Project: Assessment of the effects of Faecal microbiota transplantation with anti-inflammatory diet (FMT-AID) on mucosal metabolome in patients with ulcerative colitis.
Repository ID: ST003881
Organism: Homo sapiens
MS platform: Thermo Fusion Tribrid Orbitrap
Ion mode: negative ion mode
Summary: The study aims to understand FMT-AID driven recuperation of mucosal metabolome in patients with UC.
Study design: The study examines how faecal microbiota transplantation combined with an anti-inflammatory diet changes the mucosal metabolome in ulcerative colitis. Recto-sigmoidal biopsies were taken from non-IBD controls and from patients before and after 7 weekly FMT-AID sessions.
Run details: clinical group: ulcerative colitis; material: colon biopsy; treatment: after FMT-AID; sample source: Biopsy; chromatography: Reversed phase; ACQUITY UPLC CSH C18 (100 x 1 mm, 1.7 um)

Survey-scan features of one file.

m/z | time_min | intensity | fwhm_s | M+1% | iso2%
201.997 | 2.17 | 1.9e4 | 7 | - | -
246.977 | 2.17 | 1.7e4 | 9 | - | -
233.947 | 2.17 | 1.2e4 | 9 | - | -
269.053 | 2.20 | 1.4e5 | 11 | 12 | 13
291.035 | 2.20 | 1.2e5 | 11 | - | -
99.009 | 2.20 | 8.7e4 | 11 | - | -
151.022 | 2.20 | 6.8e4 | 7 | - | -
151.029 | 2.20 | 5.3e4 | 21 | - | -
117.022 | 2.20 | 3.9e4 | 11 | - | -
117.017 | 2.20 | 3.6e4 | 7 | - | -
255.012 | 2.20 | 2.2e4 | 7 | - | -
236.969 | 2.20 | 2.1e4 | 9 | - | -
268.959 | 2.20 | 2.1e4 | 9 | - | -
117.022 | 2.20 | 1.6e4 | 16 | - | -
256.937 | 2.20 | 1.0e4 | 7 | - | -
298.957 | 2.20 | 1.0e4 | 11 | - | -
325.042 | 2.23 | 1.2e5 | 12 | 15 | -
249.003 | 2.23 | 9.3e4 | 18 | - | -
250.952 | 2.23 | 8.9e4 | 18 | - | -
247.094 | 2.23 | 6.8e4 | 12 | - | -
151.030 | 2.23 | 6.2e4 | 14 | - | -
270.976 | 2.23 | 3.7e4 | 18 | - | -
236.004 | 2.23 | 3.4e4 | 18 | - | -
287.001 | 2.23 | 3.4e4 | 16 | - | -
289.019 | 2.23 | 3.3e4 | 16 | - | -
267.037 | 2.23 | 3.1e4 | 12 | - | -
233.008 | 2.23 | 3.0e4 | 18 | - | -
270.985 | 2.23 | 2.9e4 | 16 | - | -
151.031 | 2.23 | 2.5e4 | 14 | - | -
351.071 | 2.23 | 2.5e4 | 16 | - | -
151.007 | 2.23 | 1.9e4 | 12 | - | -
296.957 | 2.23 | 1.9e4 | 18 | - | -
151.032 | 2.23 | 1.7e4 | 11 | - | -
313.959 | 2.23 | 1.6e4 | 14 | - | -
244.130 | 2.23 | 1.1e4 | 12 | - | -
342.057 | 2.23 | 1.1e4 | 7 | - | -
126.056 | 2.23 | 1.0e4 | 12 | - | -
256.044 | 2.23 | 9.8e3 | 11 | - | -
152.023 | 2.26 | 1.6e5 | 18 | - | -
280.984 | 2.26 | 8.4e4 | 18 | - | -
108.020 | 2.26 | 6.2e4 | 18 | - | -
204.034 | 2.26 | 5.9e4 | 14 | - | -
153.030 | 2.26 | 4.7e4 | 18 | - | -
319.032 | 2.26 | 3.6e4 | 16 | - | -
173.093 | 2.26 | 3.2e4 | 21 | - | -
248.994 | 2.26 | 2.4e4 | 16 | - | -
170.046 | 2.26 | 1.8e4 | 25 | - | -
290.945 | 2.26 | 1.7e4 | 27 | - | -
348.972 | 2.26 | 1.5e4 | 14 | - | -
422.070 | 2.26 | 1.4e4 | 12 | - | -
341.014 | 2.26 | 1.3e4 | 16 | - | -
281.114 | 2.26 | 1.1e4 | 21 | - | -
151.005 | 2.29 | 5.2e4 | 14 | 13 | -
151.047 | 2.29 | 3.0e4 | 9 | - | -
217.119 | 2.29 | 2.8e4 | 23 | - | -
91.006 | 2.29 | 1.8e4 | 25 | - | -
370.995 | 2.29 | 1.7e4 | 23 | - | -
151.020 | 2.29 | 1.4e4 | 20 | - | -
303.131 | 2.29 | 1.3e4 | 11 | - | -
155.046 | 2.29 | 1.1e4 | 20 | - | -
182.991 | 2.32 | 5.6e4 | 32 | - | -
295.094 | 2.32 | 3.5e4 | 18 | - | -
91.014 | 2.32 | 2.7e4 | 7 | - | -
90.994 | 2.32 | 2.6e4 | 16 | - | -
324.989 | 2.32 | 2.0e4 | 25 | - | -
244.962 | 2.32 | 1.9e4 | 25 | - | -
443.107 | 2.35 | 2.6e4 | 11 | - | -
300.026 | 2.35 | 1.9e4 | 21 | - | -
425.005 | 2.35 | 1.5e4 | 25 | - | -
451.110 | 2.35 | 1.4e4 | 12 | - | -
445.093 | 2.35 | 1.3e4 | 12 | - | -
331.091 | 2.35 | 1.0e4 | 7 | - | -
169.003 | 2.35 | 1.0e4 | 43 | - | -
383.123 | 2.38 | 1.6e5 | 14 | 18 | -
310.025 | 2.38 | 6.3e4 | 18 | - | -
360.153 | 2.38 | 3.2e4 | 16 | - | -
243.053 | 2.38 | 2.5e4 | 27 | - | -
456.084 | 2.38 | 2.3e4 | 16 | - | -
399.079 | 2.38 | 1.2e4 | 12 | - | -
95.014 | 2.38 | 1.1e4 | 76 | - | -
424.136 | 2.41 | 6.0e4 | 16 | 20 | -
147.030 | 2.41 | 5.1e4 | 18 | - | -
316.041 | 2.41 | 4.7e4 | 16 | - | -
166.015 | 2.41 | 3.0e4 | 108 | - | -
523.053 | 2.41 | 2.2e4 | 16 | - | -
378.012 | 2.41 | 2.0e4 | 20 | - | -
196.062 | 2.41 | 1.5e4 | 21 | - | -
446.118 | 2.41 | 1.4e4 | 12 | - | -
405.104 | 2.41 | 1.2e4 | 12 | - | -
495.118 | 2.41 | 1.2e4 | 14 | - | -
205.065 | 2.41 | 1.2e4 | 18 | - | -
352.114 | 2.41 | 9.6e3 | 50 | - | -
209.057 | 2.44 | 9.3e4 | 18 | 11 | -
171.027 | 2.44 | 7.4e4 | 11 | - | -
232.998 | 2.44 | 3.1e4 | 11 | - | -
243.012 | 2.44 | 3.0e4 | 12 | - | -
91.013 | 2.44 | 2.7e4 | 30 | - | -
247.963 | 2.44 | 2.6e4 | 11 | - | -
245.114 | 2.44 | 2.4e4 | 21 | - | -
104.043 | 2.44 | 2.1e4 | 21 | - | -
231.099 | 2.44 | 2.0e4 | 14 | - | -
258.977 | 2.44 | 1.9e4 | 14 | - | -
274.950 | 2.44 | 1.2e4 | 9 | - | -
264.994 | 2.44 | 1.1e4 | 12 | - | -
333.052 | 2.44 | 9.8e3 | 9 | - | -
347.110 | 2.47 | 6.6e4 | 11 | - | -
297.119 | 2.47 | 1.7e4 | 21 | - | -
257.114 | 2.47 | 1.3e4 | 14 | - | -
453.126 | 2.47 | 1.3e4 | 16 | - | -
359.031 | 2.47 | 1.1e4 | 25 | - | -
306.047 | 2.47 | 1.1e4 | 23 | - | -
243.069 | 2.50 | 3.4e4 | 16 | - | -
289.122 | 2.50 | 2.8e4 | 20 | - | -
243.104 | 2.50 | 2.6e4 | 20 | - | -
140.035 | 2.50 | 2.2e4 | 37 | - | -
289.011 | 2.50 | 1.9e4 | 16 | - | -
243.018 | 2.50 | 1.8e4 | 14 | - | -
102.056 | 2.50 | 1.5e4 | 11 | - | -
145.062 | 2.50 | 1.3e4 | 14 | - | -
306.068 | 2.50 | 1.1e4 | 18 | - | -
289.053 | 2.50 | 9.9e3 | 7 | - | -
189.040 | 2.53 | 1.7e5 | 14 | 8 | -
88.040 | 2.53 | 7.3e4 | 12 | - | -
198.039 | 2.53 | 5.3e4 | 20 | - | -
290.066 | 2.53 | 4.9e4 | 20 | - | -
110.025 | 2.53 | 4.8e4 | 25 | - | -
289.076 | 2.53 | 3.9e4 | 16 | - | -
342.987 | 2.53 | 2.1e4 | 34 | - | -
260.009 | 2.53 | 1.8e4 | 11 | - | -
540.044 | 2.53 | 1.5e4 | 12 | - | -
594.179 | 2.53 | 1.4e4 | 20 | - | -
259.057 | 2.53 | 1.4e4 | 14 | - | -
327.024 | 2.53 | 1.4e4 | 27 | - | -
182.046 | 2.53 | 1.2e4 | 39 | - | -
385.969 | 2.53 | 1.1e4 | 23 | - | -
360.998 | 2.56 | 1.6e5 | 30 | 6 | 4
333.094 | 2.56 | 1.4e5 | 27 | 13 | -
319.078 | 2.56 | 1.4e5 | 23 | 15 | -
357.055 | 2.56 | 1.2e5 | 27 | 13 | -
200.056 | 2.56 | 5.9e4 | 20 | - | -
244.060 | 2.56 | 5.4e4 | 21 | - | -
299.135 | 2.56 | 4.1e4 | 21 | - | -
331.079 | 2.56 | 3.7e4 | 23 | - | -
411.068 | 2.56 | 3.5e4 | 25 | 27 | -
333.058 | 2.56 | 2.9e4 | 25 | - | -
373.020 | 2.56 | 2.1e4 | 27 | - | -
349.089 | 2.56 | 2.0e4 | 25 | - | -
307.055 | 2.56 | 1.9e4 | 35 | - | -
487.132 | 2.56 | 1.5e4 | 12 | - | -
72.267 | 2.56 | 1.5e4 | 23 | - | -
458.118 | 2.56 | 1.2e4 | 25 | - | -
275.052 | 2.56 | 1.1e4 | 20 | - | -
359.004 | 2.56 | 1.1e4 | 23 | - | -
335.073 | 2.56 | 1.0e4 | 25 | - | -
301.021 | 2.56 | 1.0e4 | 21 | - | -
419.026 | 2.56 | 1.0e4 | 23 | - | -
175.061 | 2.56 | 1.0e4 | 43 | - | -
379.037 | 2.59 | 1.0e5 | 21 | 12 | -
473.074 | 2.59 | 8.2e4 | 16 | 15 | -
289.060 | 2.59 | 4.0e4 | 18 | - | -
243.057 | 2.59 | 3.7e4 | 14 | - | -
173.539 | 2.59 | 3.7e4 | 27 | - | -
333.032 | 2.59 | 1.8e4 | 23 | - | -
303.043 | 2.59 | 1.8e4 | 23 | - | -
289.083 | 2.59 | 1.4e4 | 21 | - | -
361.998 | 2.59 | 1.3e4 | 28 | - | -
243.074 | 2.59 | 1.2e4 | 12 | - | -
130.087 | 2.61 | 9.1e4 | 28 | 8 | -
406.105 | 2.61 | 5.7e4 | 14 | 13 | -
173.538 | 2.61 | 4.0e4 | 18 | - | -
276.018 | 2.61 | 3.6e4 | 18 | - | -
446.142 | 2.61 | 2.3e4 | 16 | - | -
554.124 | 2.61 | 2.0e4 | 25 | - | -
396.105 | 2.61 | 1.6e4 | 28 | - | -
360.099 | 2.64 | 3.1e4 | 12 | - | -
167.035 | 2.64 | 2.8e4 | 16 | - | -
191.946 | 2.64 | 2.7e4 | 48 | - | -
269.059 | 2.64 | 2.3e4 | 27 | - | -
375.026 | 2.64 | 2.3e4 | 30 | - | -
363.107 | 2.64 | 2.0e4 | 14 | - | -
284.026 | 2.64 | 1.6e4 | 21 | - | -
474.092 | 2.64 | 1.6e4 | 9 | - | -
412.061 | 2.64 | 1.3e4 | 12 | - | -
541.062 | 2.64 | 1.3e4 | 14 | - | -
275.010 | 2.67 | 7.0e4 | 28 | - | -
321.015 | 2.67 | 5.7e4 | 16 | - | -
418.097 | 2.67 | 2.9e4 | 57 | - | -
278.018 | 2.67 | 2.4e4 | 16 | - | -
319.000 | 2.67 | 2.1e4 | 20 | - | -
243.071 | 2.67 | 2.0e4 | 23 | - | -
260.045 | 2.67 | 1.9e4 | 16 | - | -
389.003 | 2.67 | 1.5e4 | 12 | - | -
231.020 | 2.67 | 1.4e4 | 18 | - | -
217.083 | 2.67 | 1.1e4 | 12 | - | -
266.078 | 2.67 | 1.1e4 | 20 | - | -
324.992 | 2.67 | 1.0e4 | 7 | - | -
270.060 | 2.70 | 1.7e4 | 16 | - | -
189.021 | 2.70 | 1.1e4 | 117 | - | -
234.986 | 2.73 | 3.1e4 | 51 | - | -
196.985 | 2.73 | 1.3e4 | 11 | - | -
